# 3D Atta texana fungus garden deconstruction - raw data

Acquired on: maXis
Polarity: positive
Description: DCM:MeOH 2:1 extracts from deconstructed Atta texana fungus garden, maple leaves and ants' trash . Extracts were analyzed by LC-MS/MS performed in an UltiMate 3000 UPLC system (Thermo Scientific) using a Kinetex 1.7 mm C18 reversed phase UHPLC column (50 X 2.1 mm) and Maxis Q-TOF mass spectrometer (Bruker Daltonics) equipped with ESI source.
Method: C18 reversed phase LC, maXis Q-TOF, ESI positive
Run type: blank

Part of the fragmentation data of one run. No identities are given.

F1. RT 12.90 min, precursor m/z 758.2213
167.0542=42 225.0436=24 239.0948=53 240.0964=8 281.0527=13 285.0073=8 299.0615=100 300.0620=30 301.0637=12 344.9792=9 355.0698=24 356.0691=13 359.0270=64 360.0296=18 415.0371=22 416.0370=12 429.0880=12 503.1091=9

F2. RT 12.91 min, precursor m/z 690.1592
167.0545=18 223.0645=17 225.0400=31 239.0958=24 240.0936=30 241.0928=24 285.0083=16 300.0651=25 357.0659=23 358.0627=24 359.0270=43 360.0227=21 361.0234=36 363.0188=21 431.0828=25 540.0022=76 602.0328=52 690.1579=100

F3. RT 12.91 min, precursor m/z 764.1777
167.0537=98 168.0519=40 225.0404=43 227.0380=43 240.0972=61 241.0915=47 299.0617=76 300.0625=64 301.0582=85 302.0578=40 359.0270=55 361.0308=54 540.0014=59 602.0204=48 677.9642=76 695.9756=74 721.9602=58 764.1785=100

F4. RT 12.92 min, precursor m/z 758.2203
167.0547=35 225.0427=30 239.0941=48 240.0954=10 281.0510=12 285.0081=9 299.0614=100 300.0608=23 301.0604=11 355.0683=26 359.0270=50 360.0274=11 361.0266=9 415.0339=25 416.0338=12 429.0888=18 430.0863=8 503.1100=10

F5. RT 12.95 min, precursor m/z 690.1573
225.0450=42 226.0526=51 227.0405=35 239.0951=31 241.0905=48 357.0701=98 358.0665=38 359.0256=42 360.0296=59 361.0268=100 362.0266=78 363.0230=30 432.0913=50 540.0043=98 541.0020=39 602.0253=85 622.0308=27 690.1608=99

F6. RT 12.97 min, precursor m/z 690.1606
167.0561=20 225.0416=18 226.0487=24 227.0402=21 239.0939=27 241.0943=19 301.0632=23 357.0683=23 358.0661=18 359.0250=32 359.0673=18 360.0305=26 361.0271=86 362.0268=27 477.9860=24 540.0069=47 602.0215=100 690.1618=91

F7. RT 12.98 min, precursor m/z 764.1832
167.0563=68 225.0441=40 239.0933=63 241.0912=31 299.0638=70 300.0640=59 301.0538=85 302.0594=40 359.0279=49 360.0239=40 361.0269=68 417.0318=32 602.0189=50 622.0228=47 677.9714=99 695.9726=100 721.9622=56 764.1745=64

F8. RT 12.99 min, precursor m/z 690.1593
167.0527=27 225.0425=27 239.0946=57 241.1041=27 242.0925=22 285.0052=30 301.0559=25 343.0122=34 359.0219=28 360.0305=66 361.0247=54 362.0335=65 363.0209=25 431.0885=36 540.0021=32 582.0038=30 602.0159=100 690.1597=94

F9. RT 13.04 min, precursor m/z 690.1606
225.0435=45 227.0430=25 239.0952=36 241.0897=31 285.0064=24 343.0242=23 355.0665=25 358.0760=27 359.0341=34 360.0277=28 361.0265=38 362.0186=25 431.0838=33 432.0843=28 540.0028=79 602.0215=44 648.9868=25 690.1612=100

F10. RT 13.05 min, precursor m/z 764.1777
149.0433=27 167.0546=82 168.0580=33 225.0447=25 226.0460=33 227.0462=26 241.0917=30 299.0615=96 300.0637=69 301.0622=100 359.0277=60 360.0321=28 361.0183=45 505.1026=29 677.9644=46 695.9758=89 721.9579=44 764.1767=89

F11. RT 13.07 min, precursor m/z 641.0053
109.0664=25 163.1163=24 190.1743=21 237.0823=71 394.1099=22 500.1535=20 520.0012=25 525.0002=24 602.0244=100 603.0198=28 617.5760=22

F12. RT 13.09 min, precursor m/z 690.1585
167.0551=21 169.0509=20 225.0453=25 239.0918=30 240.0939=39 242.0924=14 302.0658=18 355.0773=13 357.0666=44 358.0760=19 360.0286=34 361.0298=34 362.0250=24 433.0739=16 475.9935=15 539.9961=40 602.0233=84 690.1573=100

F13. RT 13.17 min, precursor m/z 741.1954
149.0425=14 167.0554=47 225.0449=27 239.0955=39 240.0930=10 281.0500=10 285.0083=11 299.0616=100 300.0627=23 301.0625=15 341.0186=16 344.9785=17 355.0672=11 359.0325=41 360.0306=20 361.0288=9 415.0357=14 416.0378=8

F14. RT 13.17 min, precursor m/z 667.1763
149.0454=5 167.0536=16 225.0402=28 239.0941=14 285.0095=8 299.0605=12 300.0605=6 341.0231=9 343.0028=6 355.0734=9 359.0290=56 360.0303=17 361.0271=11 418.9955=5 429.0873=5 540.0117=10 622.0298=100 623.0281=12

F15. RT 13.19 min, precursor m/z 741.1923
149.0449=15 167.0546=50 221.0882=10 225.0430=40 226.0442=10 239.0941=54 281.0500=15 285.0121=20 299.0623=100 300.0626=26 301.0571=14 344.9781=15 355.0726=15 359.0304=44 360.0271=19 361.0219=13 415.0323=19 622.0289=12

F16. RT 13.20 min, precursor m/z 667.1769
149.0437=9 167.0551=14 168.0585=7 225.0456=17 239.0946=26 240.1020=8 285.0152=16 299.0640=10 341.0158=13 343.0034=7 355.0695=11 359.0310=54 360.0292=18 361.0200=9 419.0000=8 540.0079=8 622.0312=100 623.0375=11

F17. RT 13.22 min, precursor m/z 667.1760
167.0518=8 221.0840=6 225.0411=23 226.0396=6 227.0404=9 239.0947=21 285.0141=11 299.0642=14 303.0216=7 341.0212=15 343.0074=6 355.0712=10 359.0293=69 360.0272=23 361.0264=8 540.0074=15 622.0313=100 623.0283=14

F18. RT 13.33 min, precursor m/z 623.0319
289.9442=9 329.9578=5 331.9551=15 333.9506=5 351.9604=8 373.9620=5 393.9698=26 413.9767=20 415.9719=14 455.9886=21 457.9865=5 475.9932=25 477.9887=47 478.9845=5 540.0057=100 541.0067=13 558.0170=35 623.0327=99

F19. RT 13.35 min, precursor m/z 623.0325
269.9371=6 289.9419=8 331.9547=14 333.9491=6 351.9597=9 353.9565=5 393.9715=25 413.9773=15 415.9734=17 455.9868=22 457.9813=6 475.9948=24 477.9908=41 478.9888=5 540.0076=100 541.0109=11 558.0171=33 623.0332=96

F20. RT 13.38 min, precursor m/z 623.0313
269.9398=5 289.9436=7 290.9275=5 331.9555=13 351.9616=8 353.9546=5 393.9709=23 395.9670=7 413.9775=14 415.9734=13 455.9890=20 457.9825=8 475.9944=23 477.9896=39 540.0058=100 541.0106=13 558.0159=33 623.0317=92

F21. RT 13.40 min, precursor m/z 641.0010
190.9624=33 205.0113=37 239.0918=42 274.9348=28 330.0284=30 440.1509=31 518.0059=32 526.8301=28 602.0112=100

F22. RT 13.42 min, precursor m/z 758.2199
149.0479=11 167.0560=48 225.0429=36 239.0951=54 281.0508=14 285.0098=11 299.0627=100 300.0627=24 301.0620=16 341.0207=8 344.9786=14 355.0694=25 359.0289=63 360.0292=16 361.0268=11 415.0365=23 429.0902=13 503.1075=8

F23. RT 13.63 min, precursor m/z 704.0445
187.0212=7 246.0753=8 281.9268=5 355.0798=8 372.1098=7 391.0645=6 435.9888=7 512.7697=6 529.8079=9 602.0251=16 603.0140=12 644.0111=100 645.0016=13

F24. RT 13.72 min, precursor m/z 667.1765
167.0556=17 223.0610=5 225.0411=27 239.0945=25 285.0089=16 299.0657=9 300.0745=5 341.0178=14 355.0695=13 356.0752=7 359.0249=59 360.0255=21 361.0317=9 363.0292=4 418.9888=6 539.9990=7 622.0289=100 623.0317=20

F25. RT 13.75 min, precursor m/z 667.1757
167.0549=17 225.0432=20 226.0450=6 239.0942=20 285.0104=6 299.0605=20 303.0215=10 341.0156=9 355.0677=6 359.0279=61 360.0257=13 361.0271=21 418.9828=14 429.0828=8 477.9900=5 558.0226=7 622.0308=100 623.0405=16

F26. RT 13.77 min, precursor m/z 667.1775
167.0560=28 225.0460=23 239.0965=31 268.9853=6 285.0130=21 286.0123=6 299.0678=15 303.0123=8 355.0709=14 357.0702=9 359.0292=56 360.0310=21 361.0312=10 362.0318=7 418.9994=11 539.9985=14 622.0296=100 623.0330=10

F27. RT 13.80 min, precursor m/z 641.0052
223.0622=24 237.0830=51 447.0513=34 602.0273=100

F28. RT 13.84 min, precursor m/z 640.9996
297.9899=19 333.0026=21 383.1001=18 434.0742=19 460.2160=19 487.0308=24 525.0120=20 540.0131=22 562.8545=20 602.0325=100

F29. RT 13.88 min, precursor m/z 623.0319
289.9448=6 291.9406=6 329.9561=5 331.9529=12 351.9592=9 353.9552=5 393.9692=22 413.9762=13 415.9719=13 455.9878=19 457.9823=8 475.9930=20 477.9900=38 478.9868=4 540.0057=100 541.0068=13 558.0167=32 623.0322=87

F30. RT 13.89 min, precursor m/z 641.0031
267.1258=23 298.9968=26 308.9067=27 335.0436=31 358.0160=27 381.8081=25 495.8228=23 506.9139=25 582.0098=24 602.0120=100 603.0289=56

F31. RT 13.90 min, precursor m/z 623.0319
289.9440=7 311.9465=4 329.9581=5 331.9546=15 351.9603=10 353.9555=7 373.9641=5 393.9704=26 413.9771=16 415.9728=17 455.9886=20 457.9840=8 475.9932=26 477.9892=39 540.0064=100 541.0072=10 558.0165=35 623.0318=85

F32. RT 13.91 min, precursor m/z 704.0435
95.0485=5 225.0653=5 285.0286=7 299.0562=9 309.0191=5 355.0742=6 361.0244=5 384.9434=5 498.0049=6 575.9644=5 582.0260=8 602.0172=10 621.6653=5 622.0252=7 644.0062=100 645.0015=18 658.8430=5

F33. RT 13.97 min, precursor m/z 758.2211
149.0442=16 167.0549=43 225.0418=32 239.0948=52 281.0535=17 285.0091=11 299.0606=100 300.0617=27 301.0587=17 341.0160=12 344.9773=22 355.0684=26 359.0280=61 360.0296=15 361.0280=11 415.0385=27 416.0361=15 429.0919=14

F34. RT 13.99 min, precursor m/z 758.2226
167.0558=49 225.0414=24 239.0957=40 240.0966=8 281.0490=10 285.0081=14 299.0612=100 300.0648=25 301.0624=16 341.0146=11 355.0686=17 359.0270=58 360.0294=14 361.0250=10 415.0328=15 416.0360=12 429.0865=21 503.1080=11

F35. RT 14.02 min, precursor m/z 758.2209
149.0461=13 167.0554=55 225.0426=42 239.0949=58 240.0948=16 281.0479=12 299.0618=100 300.0620=25 301.0583=19 341.0179=16 344.9761=15 355.0720=32 359.0282=63 360.0304=24 415.0379=30 417.0354=10 429.0869=19 430.0864=11

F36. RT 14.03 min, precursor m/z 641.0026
176.0637=23 332.2136=20 336.9762=24 455.9832=17 540.0259=19 582.0432=26 589.9308=18 602.0259=100
